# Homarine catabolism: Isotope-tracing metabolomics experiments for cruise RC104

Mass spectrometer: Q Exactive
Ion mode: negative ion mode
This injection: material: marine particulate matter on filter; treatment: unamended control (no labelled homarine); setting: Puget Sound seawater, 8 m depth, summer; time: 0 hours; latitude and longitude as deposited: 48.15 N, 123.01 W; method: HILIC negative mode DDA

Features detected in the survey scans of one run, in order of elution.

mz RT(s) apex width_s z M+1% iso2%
181.0861 142 1.6e4 22 - - -
101.0343 142 1.5e4 7 - - -
199.0605 143 9.0e4 6 - - -
74.9894 143 8.1e4 18 - - -
207.1019 143 7.9e4 7 - - -
157.0859 143 7.7e4 8 - - -
208.1098 143 7.0e4 7 - - -
169.0860 143 6.6e4 6 - - -
293.1504 143 5.6e4 6 - - -
143.0702 143 4.9e4 7 - - -
185.0811 143 4.8e4 6 - - -
215.1177 143 4.7e4 6 - - -
199.1045 143 4.2e4 6 - - -
105.9346 143 4.0e4 102 - - -
187.0602 143 3.9e4 8 - - -
201.0760 143 3.9e4 6 - - -
93.0176 143 3.5e4 19 - - -
235.1083 143 3.4e4 4 - - -
159.1016 143 2.8e4 13 - - -
187.0967 143 2.3e4 12 - - -
215.0919 143 2.2e4 29 - - -
225.0760 143 2.1e4 36 - - -
383.2069 143 1.9e4 7 - - -
127.0752 143 1.9e4 21 - - -
151.0389 143 1.8e4 10 - - -
111.0438 143 1.7e4 22 - - -
243.0870 143 1.5e4 22 - - -
273.0978 143 1.4e4 9 - - -
62.9992 143 1.3e4 17 - - -
277.1442 143 1.2e4 7 - - -
201.1237 145 6.5e4 6 - - -
314.0839 145 4.5e4 6 - - -
115.0388 145 3.8e4 7 - - -
137.0232 145 1.9e4 18 - - -
141.0546 145 1.8e4 16 - - -
177.0183 145 1.6e4 12 - - -
157.0109 145 1.4e4 21 - - -
179.0704 145 1.2e4 13 - - -
141.0002 146 6.9e4 19 - - -
209.0447 146 4.3e4 21 - - -
121.0282 146 3.6e4 13 - - -
357.0613 148 9.5e4 8 - - -
178.9021 148 2.9e4 16 - - -
188.0918 148 2.2e4 17 - - -
136.8905 148 2.1e4 15 - - -
115.9195 148 2.1e4 16 - - -
156.9421 148 1.8e4 49 - - -
115.0056 148 1.4e4 34 - - -
284.8670 148 1.3e4 13 - - -
245.0662 148 1.3e4 18 - - -
212.0167 149 3.8e4 36 - - -
107.9219 149 3.6e4 11 - - -
244.8742 149 2.3e4 18 - - -
96.9104 149 2.2e4 6 - - -
113.0344 149 2.1e4 26 - - -
100.9247 149 1.3e4 22 - - -
114.9328 150 6.9e4 21 - - -
134.8935 150 6.1e4 19 - - -
143.9145 150 5.0e4 30 - - -
118.9256 150 4.4e4 19 - - -
212.1324 150 3.3e4 20 - - -
195.9051 150 2.4e4 14 - - -
76.9900 150 1.7e4 23 - - -
159.8929 150 1.2e4 19 - - -
265.1571 150 1.2e4 38 - - -
157.0509 151 9.5e4 11 - - -
171.0667 151 9.0e4 6 - - -
162.0662 151 6.2e4 6 - - -
96.0554 151 5.8e4 11 - - -
175.0616 151 5.8e4 6 - - -
107.0238 151 5.6e4 23 - - -
198.0778 151 4.6e4 11 - - -
144.0555 151 4.2e4 13 - - -
177.0773 151 4.1e4 22 - - -
173.0824 151 3.9e4 11 - - -
93.0081 151 3.8e4 11 - - -
121.0394 151 3.8e4 14 - - -
90.0084 151 3.7e4 13 - - -
189.0774 151 3.3e4 8 - - -
190.0725 151 2.9e4 15 - - -
202.0727 151 2.6e4 19 - - -
146.0349 151 2.5e4 15 - - -
158.0713 151 2.4e4 17 - - -
133.0589 151 2.3e4 36 - - -
127.0501 151 2.0e4 35 - - -
210.0777 151 1.9e4 14 - - -
225.0886 151 1.8e4 25 - - -
158.0461 151 1.7e4 19 - - -
191.0931 151 1.7e4 11 - - -
148.0618 151 1.2e4 12 - - -
150.0662 153 9.1e4 35 - - -
137.0345 153 3.3e4 17 - - -
165.0772 153 2.8e4 22 - - -
110.0428 153 2.7e4 11 - - -
160.0506 153 2.7e4 18 - - -
133.0396 153 2.6e4 20 - - -
123.0188 153 2.3e4 33 - - -
108.0384 153 2.3e4 14 - - -
164.0819 153 2.2e4 13 - - -
161.0459 153 2.1e4 23 - - -
89.0132 153 2.1e4 25 - - -
69.0081 153 1.9e4 9 - - -
84.0190 153 1.8e4 39 - - -
174.0776 153 1.7e4 19 - - -
122.0711 153 1.6e4 9 - - -
118.9315 153 1.3e4 29 - - -
120.0191 153 1.3e4 13 - - -
143.0346 153 1.2e4 10 - - -
61.1150 154 9.6e4 38 - - -
141.0002 154 6.4e4 8 - - -
121.0282 154 5.3e4 8 - - -
211.2790 154 4.7e4 21 - - -
95.0601 154 1.9e4 84 - - -
297.1526 154 1.6e4 11 - - -
156.9954 154 1.5e4 13 - - -
152.0342 154 1.4e4 13 - - -
138.9093 155 4.0e4 19 - - -
61.0164 155 2.8e4 14 - - -
212.0253 155 1.8e4 101 - - -
211.9115 155 1.6e4 14 - - -
122.0347 157 8.8e4 13 - - -
159.0666 157 7.5e4 13 - - -
186.0776 157 6.9e4 11 - - -
149.0458 157 6.0e4 5 - - -
108.0554 157 5.6e4 13 - - -
146.0712 157 5.4e4 11 - - -
134.0712 157 5.3e4 17 - - -
172.0620 157 4.4e4 5 - - -
108.0190 157 3.9e4 14 - - -
116.0242 157 3.8e4 10 - - -
180.9572 157 3.3e4 72 - - -
119.0238 157 2.8e4 25 - - -
98.0347 157 2.4e4 13 - - -
173.0459 157 2.4e4 22 - - -
164.0455 157 2.3e4 15 - - -
140.0454 157 2.0e4 10 - - -
200.0933 157 2.0e4 30 - - -
135.0300 157 2.0e4 55 - - -
166.0612 157 1.7e4 18 - - -
150.0298 157 1.7e4 24 - - -
151.0615 157 1.7e4 15 - - -
203.0925 157 1.7e4 30 - - -
84.0442 157 1.6e4 28 - - -
110.0235 157 1.6e4 54 - - -
94.9125 157 1.5e4 66 - - -
139.0502 157 1.4e4 57 - - -
61.0037 157 1.3e4 25 - - -
160.9533 158 1.9e4 9 - - -
212.1228 158 1.6e4 89 - - -
90.9322 158 1.3e4 49 - - -
116.0341 158 1.3e4 29 - - -
101.0231 158 1.2e4 13 - - -
109.0094 159 6.3e4 28 - - -
212.1309 159 4.0e4 20 - - -
400.8673 160 1.5e4 20 - - -
162.8924 160 1.4e4 27 - - -
211.0664 160 1.3e4 18 - - -
98.9325 160 1.2e4 16 - - -
121.0282 161 7.4e4 7 - - -
141.0002 161 6.4e4 7 1 12 -
140.9644 161 3.6e4 67 - - -
310.8774 161 1.9e4 100 - - -
312.0108 161 1.6e4 46 - - -
101.0343 161 1.2e4 29 - - -
144.9743 163 4.5e4 153 - - -
272.0184 163 2.1e4 140 - - -
107.9329 163 1.7e4 15 - - -
154.9463 163 1.2e4 32 - - -
61.0167 164 4.8e4 22 - - -
94.0033 164 1.5e4 18 - - -
125.0708 164 1.2e4 9 - - -
96.9587 165 5.1e4 46 - - -
265.1572 165 1.3e4 37 - - -
94.0285 167 2.5e4 35 - - -
161.0822 167 2.5e4 7 - - -
187.0612 167 2.0e4 25 - - -
183.0666 167 1.2e4 11 - - -
61.0052 168 1.3e4 17 - - -
85.0394 168 1.3e4 30 - - -
212.0176 169 3.6e4 40 - - -
178.9330 169 1.5e4 14 - - -
114.9004 169 1.3e4 12 - - -
162.9018 169 1.2e4 30 - - -
141.0003 171 7.1e4 15 - - -
238.1274 171 1.7e4 11 - - -
124.0003 171 1.5e4 35 - - -
211.0616 171 1.2e4 22 - - -
125.0344 172 9.5e4 41 - - -
121.0282 172 8.7e4 21 - - -
61.0364 172 1.9e4 8 - - -
115.0500 172 1.5e4 38 - - -
131.0351 174 5.7e4 9 - - -
61.0027 174 2.1e4 77 - - -
132.8667 174 1.2e4 20 - - -
207.9443 175 1.3e4 15 - - -
189.0171 175 1.2e4 24 - - -
140.0454 176 1.4e4 23 - - -
61.0031 178 1.6e4 28 - - -
211.2789 179 5.3e4 17 - - -
281.2482 179 1.5e4 42 - - -
